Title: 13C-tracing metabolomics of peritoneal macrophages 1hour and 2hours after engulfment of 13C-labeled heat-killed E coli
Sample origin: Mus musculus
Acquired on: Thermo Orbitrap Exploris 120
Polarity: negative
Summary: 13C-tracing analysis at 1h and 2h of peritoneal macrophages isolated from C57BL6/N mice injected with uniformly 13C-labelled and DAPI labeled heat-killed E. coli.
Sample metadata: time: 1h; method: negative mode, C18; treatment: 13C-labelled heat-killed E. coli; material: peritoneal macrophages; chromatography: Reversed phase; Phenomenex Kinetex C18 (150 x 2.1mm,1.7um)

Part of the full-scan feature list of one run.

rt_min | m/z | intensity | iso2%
0.61 | 227.065 | 5.6e5 | -
0.61 | 252.947 | 5.5e5 | -
0.61 | 118.051 | 5.4e5 | -
0.61 | 534.023 | 4.8e5 | -
0.61 | 488.928 | 4.6e5 | -
0.61 | 438.004 | 4.5e5 | -
0.61 | 408.922 | 4.3e5 | -
0.61 | 570.931 | 4.1e5 | -
0.61 | 666.950 | 4.1e5 | -
0.61 | 504.941 | 3.9e5 | -
0.61 | 356.001 | 3.9e5 | -
0.61 | 184.960 | 3.8e5 | -
0.61 | 427.976 | 3.5e5 | -
0.61 | 176.010 | 3.5e5 | -
0.61 | 490.925 | 3.5e5 | -
0.61 | 422.919 | 3.4e5 | -
0.61 | 334.050 | 3.2e5 | -
0.61 | 273.998 | 3.2e5 | -
0.61 | 326.901 | 3.2e5 | -
0.61 | 408.904 | 3.1e5 | -
0.61 | 200.973 | 3.1e5 | -
0.61 | 596.972 | 3.1e5 | -
0.61 | 254.926 | 2.9e5 | -
0.61 | 520.007 | 2.8e5 | -
0.61 | 509.978 | 2.5e5 | -
0.61 | 484.040 | 2.5e5 | -
0.61 | 296.953 | 2.4e5 | -
0.61 | 652.934 | 2.4e5 | -
0.61 | 345.972 | 2.1e5 | -
0.61 | 186.957 | 1.7e5 | -
0.61 | 354.911 | 1.6e5 | -
0.61 | 514.050 | 1.6e5 | -
0.61 | 394.906 | 1.6e5 | -
0.61 | 490.907 | 1.5e5 | -
0.61 | 654.930 | 1.4e5 | -
0.61 | 364.060 | 1.4e5 | -
0.61 | 98.025 | 1.4e5 | -
0.61 | 602.010 | 1.3e5 | -
0.61 | 350.045 | 1.3e5 | -
0.61 | 320.935 | 1.3e5 | -
